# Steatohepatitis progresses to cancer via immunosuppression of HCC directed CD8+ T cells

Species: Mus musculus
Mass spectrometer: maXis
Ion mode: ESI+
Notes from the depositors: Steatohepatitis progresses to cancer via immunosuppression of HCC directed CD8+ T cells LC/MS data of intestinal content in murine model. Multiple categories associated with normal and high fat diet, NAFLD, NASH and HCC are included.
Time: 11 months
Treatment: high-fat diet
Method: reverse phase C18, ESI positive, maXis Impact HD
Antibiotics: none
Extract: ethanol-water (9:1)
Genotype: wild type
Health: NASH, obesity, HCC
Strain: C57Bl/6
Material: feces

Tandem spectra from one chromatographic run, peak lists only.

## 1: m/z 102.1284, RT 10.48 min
88.0241 | 100
90.0020 | 42
102.1295 | 26

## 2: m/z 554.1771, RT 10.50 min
223.0636 | 50
225.0409 | 37
266.9978 | 15
285.0064 | 17
299.0601 | 22
355.0681 | 41
356.0774 | 16
371.1006 | 100
372.1006 | 25
373.0962 | 25

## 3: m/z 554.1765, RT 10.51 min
223.0632 | 57
225.0442 | 40
281.0508 | 14
297.0845 | 22
299.0656 | 29
355.0709 | 54
357.0717 | 12
371.1008 | 100
372.1006 | 48
373.0936 | 18

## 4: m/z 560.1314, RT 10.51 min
99.1204 | 10
224.0656 | 7
225.0624 | 8
267.0025 | 11
287.0004 | 7
357.0612 | 12
373.1027 | 10
374.0995 | 14
388.9675 | 7
560.1334 | 100

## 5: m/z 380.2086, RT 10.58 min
154.9989 | 22
174.9869 | 49
185.0134 | 25
187.0043 | 17
189.0030 | 33
199.0250 | 22
339.1870 | 92
341.1794 | 25
357.1902 | 100
359.1942 | 34

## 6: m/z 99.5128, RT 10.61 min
79.0171 | 11
88.0051 | 32
89.0040 | 18
97.0095 | 100

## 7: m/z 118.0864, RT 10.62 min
94.9424 | 5
118.0867 | 100

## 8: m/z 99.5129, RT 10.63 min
87.0027 | 14
88.0051 | 17
88.0258 | 12
97.0092 | 100
98.0063 | 22

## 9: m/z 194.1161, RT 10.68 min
107.0474 | 9
135.0467 | 67
154.9701 | 5
172.9785 | 11
176.0834 | 8
194.1147 | 100

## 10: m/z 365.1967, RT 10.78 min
152.9900 | 9
165.0184 | 8
167.0360 | 8
185.0173 | 14
189.0053 | 21
194.9918 | 9
209.0792 | 8
267.0843 | 14
363.2581 | 13
365.1936 | 100

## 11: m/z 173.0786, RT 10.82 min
125.9644 | 10
129.0681 | 7
130.0639 | 8
133.9273 | 8
155.9712 | 21
173.0786 | 100

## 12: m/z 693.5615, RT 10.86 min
184.0713 | 11
245.1085 | 6
311.2604 | 5
378.1841 | 5
551.4883 | 8
634.7476 | 5
690.5678 | 5
691.5142 | 5
691.5767 | 5
693.5635 | 100

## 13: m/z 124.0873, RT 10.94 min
116.9693 | 4
124.0866 | 100

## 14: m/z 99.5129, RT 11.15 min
88.0051 | 29
89.0071 | 23
97.0116 | 100
98.0051 | 30

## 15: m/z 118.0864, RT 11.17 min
76.9281 | 10
118.0867 | 100

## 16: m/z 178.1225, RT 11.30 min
84.9592 | 8
119.0492 | 21
126.0674 | 7
151.0657 | 10
159.9707 | 7
162.0685 | 6
163.0887 | 11
178.1242 | 100

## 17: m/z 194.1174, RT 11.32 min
130.0344 | 11
135.0437 | 17
151.9331 | 7
152.1239 | 11
166.9858 | 8
178.9919 | 7
194.1152 | 100

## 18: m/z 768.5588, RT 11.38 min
184.0737 | 100
341.2755 | 6
341.3124 | 15
464.2953 | 7
627.5333 | 47
628.5476 | 22
764.5325 | 12
764.8527 | 9
766.5472 | 6
768.5692 | 35

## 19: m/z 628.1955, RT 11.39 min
223.0631 | 52
225.0424 | 33
285.0077 | 30
299.0622 | 55
355.0676 | 79
356.0684 | 32
371.1021 | 100
372.1004 | 31
373.1039 | 26
445.1170 | 35

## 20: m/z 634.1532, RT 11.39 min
223.0634 | 14
227.0402 | 13
285.0156 | 10
287.0090 | 10
357.0687 | 10
358.0615 | 11
372.0981 | 24
373.0967 | 22
374.1039 | 10
634.1488 | 100

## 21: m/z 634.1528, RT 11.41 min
168.0564 | 7
287.0106 | 5
356.0731 | 8
358.0711 | 6
360.0222 | 5
371.0982 | 5
372.1029 | 15
373.1007 | 14
374.0964 | 18
634.1519 | 100

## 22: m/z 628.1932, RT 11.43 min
223.0638 | 55
225.0425 | 60
285.0095 | 22
299.0630 | 32
355.0688 | 65
356.0703 | 25
357.0684 | 15
359.0310 | 17
371.0982 | 100
445.1211 | 15

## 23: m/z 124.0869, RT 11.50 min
123.0920 | 20
124.0389 | 14
124.0871 | 100

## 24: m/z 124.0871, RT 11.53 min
123.0906 | 13
124.0392 | 18
124.0869 | 100

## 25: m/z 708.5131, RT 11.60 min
184.0731 | 100
439.2033 | 19
495.2683 | 19
552.3382 | 11
607.3928 | 24
608.4012 | 9
663.4578 | 30
664.4581 | 16
706.5311 | 19
708.5128 | 38

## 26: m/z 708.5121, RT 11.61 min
184.0727 | 100
185.0653 | 18
439.2040 | 33
495.2649 | 56
551.3300 | 28
607.3946 | 50
608.4023 | 21
663.4590 | 29
706.5411 | 51
708.5106 | 49

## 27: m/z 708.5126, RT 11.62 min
184.0736 | 100
439.2013 | 12
495.2659 | 52
551.3279 | 20
607.3954 | 22
663.4539 | 31
664.4636 | 30
705.5962 | 16
706.5402 | 36
708.5135 | 56

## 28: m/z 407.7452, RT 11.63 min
86.0983 | 23
138.0016 | 14
163.0183 | 38
183.0329 | 15
184.0736 | 100
262.9549 | 14
337.1686 | 66
338.1717 | 18
367.1978 | 15
405.2324 | 16

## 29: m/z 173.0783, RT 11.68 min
125.9619 | 11
130.0422 | 15
151.9415 | 15
153.9383 | 11
169.9407 | 13
173.0794 | 100

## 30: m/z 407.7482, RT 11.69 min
86.0982 | 64
124.9991 | 44
163.0150 | 38
183.0325 | 40
184.0788 | 44
281.1088 | 24
337.1690 | 100
339.1596 | 27
380.7172 | 32
406.1716 | 26
